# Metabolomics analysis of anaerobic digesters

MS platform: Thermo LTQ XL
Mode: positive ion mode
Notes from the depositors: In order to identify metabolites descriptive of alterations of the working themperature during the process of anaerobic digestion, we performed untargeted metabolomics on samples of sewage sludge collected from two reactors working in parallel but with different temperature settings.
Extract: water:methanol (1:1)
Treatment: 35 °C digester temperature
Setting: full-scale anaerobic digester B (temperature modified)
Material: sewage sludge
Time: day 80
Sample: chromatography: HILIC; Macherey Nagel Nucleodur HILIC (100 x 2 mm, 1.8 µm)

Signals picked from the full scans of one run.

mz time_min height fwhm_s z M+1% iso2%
458.636 10.43 1.4e4 5 - - -
117.113 10.43 9.2e3 5 - - -
104.992 10.44 2.3e5 3 - - -
279.159 10.44 1.8e4 45 - - -
120.966 10.45 2.8e5 4 - - -
297.159 10.45 5.3e4 4 - - -
363.005 10.45 4.2e4 5 - - -
170.128 10.45 3.1e4 18 - - -
325.050 10.47 3.4e5 9 1 7 7
546.193 10.47 5.2e4 4 - - -
240.999 10.47 2.9e4 11 - - -
541.165 10.47 2.6e4 4 - - -
83.060 10.47 1.1e4 12 - - -
180.978 10.48 8.9e4 5 - - -
308.103 10.48 3.7e4 24 - - -
326.068 10.48 3.0e4 4 - - -
308.106 10.48 2.7e4 4 - - -
96.921 10.48 1.4e4 4 - - -
386.073 10.48 1.1e4 6 - - -
218.943 10.48 1.0e4 4 - - -
241.102 10.50 2.5e5 11 - - -
140.068 10.50 1.9e5 6 - - -
593.201 10.50 1.4e5 5 1 23 -
239.110 10.50 9.8e4 9 - - -
568.175 10.50 8.7e4 4 - - -
450.649 10.50 2.8e4 13 - - -
375.250 10.50 2.4e4 4 - - -
122.964 10.50 2.0e4 10 - - -
349.027 10.50 1.9e4 5 - - -
239.213 10.50 1.6e4 6 - - -
347.032 10.51 1.0e5 12 - - -
477.205 10.51 4.8e4 8 - - -
543.149 10.51 3.8e4 10 - - -
299.043 10.53 9.4e4 8 - - -
239.112 10.53 5.5e4 14 - - -
261.081 10.53 5.5e4 8 - - -
381.047 10.53 2.3e4 10 - - -
419.277 10.53 2.3e4 11 - - -
64.030 10.53 2.2e4 4 - - -
590.156 10.53 2.1e4 4 - - -
392.095 10.53 1.8e4 9 - - -
460.119 10.53 1.8e4 8 - - -
238.999 10.53 1.7e4 8 - - -
369.014 10.56 4.8e4 11 - - -
463.302 10.56 1.8e4 10 - - -
707.161 10.56 1.6e4 5 - - -
499.186 10.57 6.7e4 9 - - -
222.005 10.57 2.8e4 10 - - -
341.028 10.57 2.4e4 8 - - -
242.105 10.57 1.7e4 10 - - -
447.076 10.59 3.2e5 10 1 14 8
239.101 10.59 8.5e4 12 - - -
521.168 10.59 3.5e4 10 - - -
239.118 10.59 2.8e4 8 - - -
775.090 10.59 2.3e4 11 - - -
625.154 10.59 2.3e4 5 - - -
104.976 10.60 7.1e4 3 - - -
105.007 10.60 6.4e4 4 - - -
187.032 10.60 2.7e4 5 - - -
106.971 10.60 2.1e4 11 - - -
64.017 10.62 9.2e4 7 - - -
82.945 10.62 3.7e4 8 - - -
194.673 10.62 1.8e4 11 - - -
93.808 10.62 1.7e4 6 - - -
104.989 10.63 2.9e5 6 - - -
529.078 10.63 1.2e5 16 1 16 -
80.948 10.63 9.9e4 21 - - -
104.976 10.63 9.3e4 6 - - -
611.082 10.63 8.4e4 11 - - -
186.986 10.63 5.6e4 20 - - -
261.096 10.63 2.7e4 14 - - -
367.069 10.63 2.7e4 12 - - -
495.087 10.63 2.1e4 7 - - -
105.242 10.63 1.6e4 7 - - -
82.026 10.64 1.2e5 24 - - -
105.023 10.64 9.4e4 10 - - -
105.007 10.64 8.7e4 10 - - -
693.086 10.64 3.9e4 18 - - -
64.013 10.64 3.5e4 21 - - -
262.085 10.64 2.3e4 13 - - -
451.016 10.64 2.3e4 16 - - -
186.992 10.66 2.2e5 10 - - -
186.958 10.66 4.1e4 21 - - -
186.999 10.67 2.4e5 30 1 10 -
269.004 10.67 1.4e5 26 - - -
268.993 10.67 1.1e5 13 - - -
268.935 10.67 2.3e4 16 - - -
283.047 10.67 2.1e4 14 - - -
268.991 10.69 1.1e5 18 - - -
268.987 10.69 4.8e4 8 - - -
269.010 10.69 3.8e4 20 - - -
434.008 10.70 1.5e5 21 1 22 -
679.015 10.70 1.3e5 22 - - -
598.013 10.70 5.0e4 19 - - -
254.983 10.70 3.7e4 28 - - -
66.149 10.70 2.0e4 77 - - -
164.029 10.70 2.0e4 8 - - -
408.960 10.73 3.9e4 31 - - -
625.986 10.73 2.1e4 6 - - -
194.673 10.73 2.0e4 18 - - -
120.519 10.73 1.7e4 8 - - -
597.010 10.75 3.0e5 23 - - -
271.002 10.75 8.7e4 27 - - -
187.004 10.75 6.4e4 8 - - -
761.018 10.75 5.9e4 16 - - -
187.032 10.75 4.8e4 16 - - -
186.921 10.75 4.6e4 37 - - -
448.979 10.75 4.5e4 17 - - -
187.017 10.75 2.7e4 9 - - -
61.310 10.75 2.6e4 35 - - -
244.954 10.76 1.0e5 61 - - -
186.973 10.76 4.0e4 11 - - -
680.018 10.76 3.2e4 17 - - -
308.089 10.76 3.2e4 4 - - -
328.954 10.76 1.9e4 5 - - -
351.011 10.77 3.8e4 16 - - -
104.980 10.77 2.8e4 27 - - -
187.012 10.77 2.6e4 33 - - -
268.870 10.77 2.4e4 34 - - -
104.966 10.77 1.9e4 13 - - -
268.974 10.79 4.5e4 15 - - -
104.945 10.79 1.5e4 10 - - -
516.010 10.80 7.5e4 30 - - -
172.979 10.80 1.6e4 6 - - -
611.082 10.82 3.3e4 9 - - -
543.983 10.82 3.3e4 16 - - -
222.005 10.82 2.5e4 15 - - -
530.981 10.82 2.4e4 37 - - -
584.984 10.82 2.3e4 10 - - -
106.971 10.82 1.6e4 8 - - -
187.003 10.83 7.0e4 22 - - -
186.987 10.83 6.3e4 10 - - -
331.081 10.83 5.2e4 27 - - -
268.985 10.83 4.4e4 23 - - -
269.012 10.83 4.4e4 16 - - -
186.975 10.83 4.3e4 24 - - -
246.951 10.83 3.8e4 17 - - -
311.094 10.83 1.7e4 17 - - -
164.948 10.85 2.4e4 11 - - -
414.077 10.85 2.4e4 10 - - -
93.809 10.85 1.8e4 22 - - -
609.177 10.85 1.4e4 6 - - -
104.977 10.86 9.4e4 5 - - -
105.008 10.86 8.8e4 6 - - -
186.977 10.86 3.8e4 22 - - -
268.980 10.88 4.3e4 9 - - -
326.957 10.88 4.1e4 16 - - -
186.981 10.88 3.5e4 23 - - -
350.994 10.88 3.4e4 8 - - -
186.999 10.89 1.5e5 26 - - -
268.993 10.89 1.1e5 6 - - -
269.007 10.89 8.0e4 37 - - -
268.986 10.89 4.3e4 22 - - -
65.012 10.89 2.8e4 30 - - -
165.010 10.89 2.7e4 7 - - -
413.083 10.89 2.1e4 10 - - -
492.932 10.90 3.5e4 16 - - -
374.963 10.90 3.3e4 24 - - -
328.926 10.92 1.1e5 13 - - -
226.988 10.92 5.6e4 45 - - -
186.983 10.92 4.0e4 23 - - -
269.012 10.92 3.6e4 21 - - -
64.001 10.92 3.4e4 23 - - -
419.276 10.92 2.3e4 17 - - -
142.938 10.93 2.2e5 10 - - -
246.923 10.93 1.5e5 13 - - -
268.979 10.93 3.6e4 30 - - -
432.979 10.93 2.2e4 14 - - -
656.941 10.93 1.6e4 5 - - -
410.930 10.95 6.9e4 9 - - -
268.977 10.95 3.8e4 30 - - -
330.060 10.95 1.8e4 27 - - -
287.113 10.96 5.0e4 10 - - -
325.072 10.96 4.5e4 19 - - -
82.945 10.96 4.3e4 19 - - -
187.006 10.96 3.6e4 24 - - -
451.647 10.99 2.4e4 15 - - -
508.990 10.99 2.0e4 21 - - -
105.023 11.01 8.5e4 15 - - -
186.977 11.01 3.4e4 17 - - -
325.073 11.01 3.1e4 16 - - -
105.017 11.01 1.8e4 21 - - -
120.519 11.01 1.1e4 6 - - -
595.197 11.02 3.8e4 24 - - -
268.097 11.02 2.4e4 20 - - -
128.953 11.04 4.6e4 20 - - -
490.962 11.04 2.7e4 10 - - -
106.045 11.04 2.1e4 16 - - -
374.963 11.04 2.1e4 8 - - -
88.075 11.05 5.3e4 31 - - -
292.959 11.06 3.7e4 43 - - -
353.006 11.06 3.4e4 11 - - -
186.971 11.06 1.9e4 4 - - -
104.996 11.08 7.9e4 10 - - -
187.009 11.08 3.2e4 27 - - -
62.981 11.09 2.6e4 56 - - -
105.007 11.09 2.1e4 8 - - -
64.015 11.12 9.7e4 4 - - -
331.081 11.12 5.4e4 16 - - -
597.172 11.14 3.2e4 17 - - -
241.102 11.14 1.4e4 5 - - -
219.017 11.14 1.4e4 5 - - -
386.073 11.14 1.3e4 9 - - -
82.026 11.15 8.6e4 31 - - -
311.094 11.17 1.5e4 13 - - -
351.009 11.17 1.4e4 10 - - -
453.139 11.17 1.2e4 9 - - -
494.083 11.18 1.6e5 51 - - -
331.081 11.18 6.6e4 18 - - -
410.957 11.18 1.5e4 5 - - -
162.950 11.20 5.7e4 51 - - -
164.947 11.21 1.7e4 13 - - -
186.973 11.21 1.7e4 10 - - -
507.329 11.21 1.1e4 10 - - -
576.086 11.22 4.9e4 54 - - -
367.979 11.22 1.4e4 5 - - -
165.113 11.24 2.7e4 32 - - -
330.062 11.24 2.2e4 8 - - -
458.636 11.24 2.1e4 5 - - -
262.091 11.24 1.6e4 10 - - -
198.185 11.24 1.6e4 16 - - -
194.673 11.24 1.3e4 11 - - -
535.085 11.25 2.0e4 31 - - -
93.809 11.25 1.7e4 6 - - -
79.989 11.27 3.4e5 14 - - -
450.649 11.27 8.1e4 20 - - -
594.204 11.27 4.6e4 16 - - -
463.626 11.27 4.2e4 9 2 54 -
308.088 11.27 3.2e4 34 - - -
453.082 11.27 2.1e4 17 2 61 -
495.086 11.27 2.0e4 29 - - -
99.360 11.27 1.1e4 11 - - -
262.981 11.28 1.1e5 100 - - -
186.999 11.28 7.4e4 6 - - -
508.990 11.28 2.7e4 22 - - -
64.022 11.28 2.4e4 9 - - -
325.073 11.30 4.3e4 6 - - -
81.987 11.30 2.6e4 13 - - -
392.095 11.30 2.1e4 47 - - -
106.086 11.30 1.3e4 10 - - -
452.634 11.31 5.3e4 33 - - -
180.987 11.31 2.6e4 14 - - -
269.008 11.31 1.9e4 7 - - -
451.150 11.33 4.7e4 17 2 34 -
426.987 11.33 4.1e4 19 - - -
115.086 11.33 1.7e4 10 - - -
388.036 11.33 1.6e4 10 - - -
269.012 11.33 1.4e4 8 - - -
344.984 11.34 8.7e4 74 - - -
104.976 11.34 4.7e4 15 - - -
105.007 11.34 3.9e4 7 - - -
105.002 11.34 1.6e4 27 - - -
453.082 11.36 2.6e4 7 - - -
658.088 11.36 2.5e4 16 - - -
173.078 11.36 9.3e3 6 - - -
412.081 11.37 2.6e5 67 - - -
82.945 11.37 3.9e4 24 - - -
353.006 11.37 1.6e4 4 - - -
524.623 11.38 2.8e4 18 - - -
64.018 11.38 2.5e4 11 - - -
414.077 11.38 2.1e4 38 - - -
120.967 11.38 1.8e4 7 - - -
299.044 11.38 1.6e4 19 - - -
93.809 11.38 1.4e4 4 - - -
187.032 11.38 1.1e4 5 - - -
287.116 11.40 1.4e5 19 - - -
308.103 11.41 4.0e4 18 - - -
471.612 11.41 1.3e4 7 - - -
106.971 11.43 2.5e4 51 - - -
64.023 11.43 2.1e4 15 - - -
451.646 11.44 2.4e4 9 - - -
164.029 11.44 1.9e4 8 - - -
101.071 11.44 1.6e4 17 - - -
186.978 11.44 1.0e4 10 - - -
254.983 11.44 1.0e4 6 - - -
498.253 11.46 2.6e4 8 - - -
590.992 11.46 1.1e4 7 - - -
308.087 11.47 4.2e4 14 - - -
371.079 11.47 2.9e4 21 - - -
121.974 11.47 2.0e4 39 - - -
390.099 11.49 2.8e5 47 - - -
325.072 11.49 7.2e4 13 - - -
186.991 11.49 6.2e4 11 - - -
406.072 11.49 4.7e4 55 - - -
308.089 11.49 4.3e4 23 - - -
594.206 11.49 3.9e4 10 - - -
173.788 11.49 1.7e4 52 - - -
278.955 11.49 1.6e4 8 - - -
99.360 11.49 1.3e4 12 - - -
483.622 11.50 4.8e4 22 2 52 -
615.184 11.50 4.3e4 34 - - -
286.970 11.50 2.6e4 66 - - -
106.996 11.50 2.3e4 11 - - -
459.136 11.50 1.9e4 7 - - -
451.616 11.50 1.9e4 8 - - -
464.624 11.50 1.5e4 9 - - -
494.585 11.50 1.4e4 7 - - -
366.975 11.52 1.2e5 52 - - -
268.097 11.52 3.2e4 15 - - -
181.028 11.52 3.1e4 17 - - -
580.255 11.52 2.4e4 10 - - -
360.958 11.52 2.4e4 22 - - -
186.976 11.52 1.6e4 14 - - -
391.103 11.53 2.9e4 30 - - -
286.122 11.53 2.1e4 10 - - -
347.054 11.53 9.5e3 8 - - -
82.026 11.55 5.3e4 11 - - -
453.136 11.55 3.4e4 17 - - -
413.085 11.55 3.1e4 48 - - -
82.945 11.55 2.6e4 12 - - -
471.612 11.55 2.1e4 5 - - -
73.707 11.55 1.0e4 14 - - -
326.066 11.56 6.3e4 10 - - -
463.626 11.56 3.9e4 19 - - -
285.975 11.56 2.5e4 50 - - -
96.921 11.56 2.5e4 18 - - -
283.070 11.57 4.1e4 7 - - -
451.649 11.57 3.4e4 6 - - -
510.056 11.57 1.6e4 38 - - -
609.175 11.59 6.1e4 31 - - -
331.081 11.59 5.5e4 13 - - -
326.067 11.59 5.1e4 40 - - -
104.976 11.59 2.2e4 6 - - -
242.962 11.59 1.8e4 17 - - -
495.088 11.60 1.4e4 11 - - -
413.078 11.60 1.2e4 10 - - -
330.065 11.60 1.1e4 8 - - -
346.051 11.62 8.5e4 49 - - -
277.062 11.62 1.7e4 28 - - -
107.966 11.63 1.7e4 4 - - -
472.112 11.63 1.4e4 7 - - -
64.016 11.65 7.3e4 4 - - -
186.998 11.65 4.8e4 18 - - -
428.055 11.65 4.1e4 26 - - -
140.068 11.65 2.9e4 9 - - -
81.988 11.66 5.4e4 21 - - -
366.054 11.66 3.1e4 85 - - -
80.993 11.66 1.7e4 28 - - -
287.116 11.68 2.2e5 16 - - -
222.152 11.68 1.2e4 9 - - -
388.036 11.68 1.2e4 9 - - -
164.029 11.68 1.1e4 4 - - -
452.116 11.68 8.8e3 7 - - -
308.090 11.69 4.1e4 5 - - -
382.949 11.69 2.3e4 34 - - -
300.946 11.71 6.3e4 24 - - -
204.967 11.71 3.6e4 45 - - -
260.927 11.71 3.0e4 39 - - -
156.042 11.71 2.2e4 12 - - -
325.073 11.72 8.6e4 24 - - -
122.964 11.72 7.2e4 40 - - -
610.178 11.72 2.0e4 17 - - -
289.113 11.72 1.7e4 42 - - -
443.629 11.72 1.1e4 10 - - -
194.672 11.72 1.1e4 33 - - -
279.159 11.74 1.3e4 10 - - -
104.990 11.76 1.0e5 6 - - -
165.109 11.76 4.7e4 5 - - -
82.945 11.76 2.6e4 18 - - -
164.106 11.76 2.1e4 18 - - -
59.060 11.76 1.6e4 11 - - -
220.941 11.76 1.5e4 31 - - -
331.077 11.78 2.0e4 7 - - -
144.927 11.78 1.7e4 13 - - -
368.051 11.78 1.7e4 34 - - -
112.895 11.78 1.5e4 36 - - -
320.094 11.78 1.4e4 17 - - -
82.026 11.79 3.8e4 15 - - -
286.106 11.79 2.7e4 32 - - -
226.988 11.79 1.8e4 19 - - -
352.005 11.79 1.3e4 13 - - -
451.614 11.79 1.2e4 4 - - -
195.079 11.81 1.9e5 16 - - -
217.061 11.81 9.7e4 13 - - -
218.943 11.81 8.8e4 55 - - -
203.972 11.81 2.2e4 31 - - -
255.017 11.81 1.5e4 16 - - -
65.012 11.81 1.4e4 14 - - -
269.100 11.81 1.4e4 10 - - -
80.948 11.82 9.6e4 18 - - -
96.921 11.82 4.5e4 16 - - -
239.043 11.82 4.1e4 7 - - -
178.924 11.82 1.6e4 4 - - -
151.096 11.82 7.5e3 6 - - -
212.106 11.84 3.0e4 18 - - -
107.966 11.84 1.2e4 11 - - -
73.707 11.84 8.9e3 8 - - -
197.075 11.84 7.9e3 7 - - -
324.077 11.85 1.3e4 11 - - -
196.083 11.85 9.1e3 11 - - -
173.078 11.85 7.9e3 8 - - -
118.086 11.87 9.4e3 7 - - -
286.107 11.88 3.9e4 33 - - -
215.125 11.88 8.4e3 11 - - -
81.987 11.90 5.8e4 35 - - -
288.119 11.90 2.1e4 9 - - -
82.026 11.91 4.2e4 14 - - -
435.250 11.91 2.1e4 13 - - -
327.069 11.91 1.1e4 16 - - -
442.961 11.91 9.1e3 16 - - -
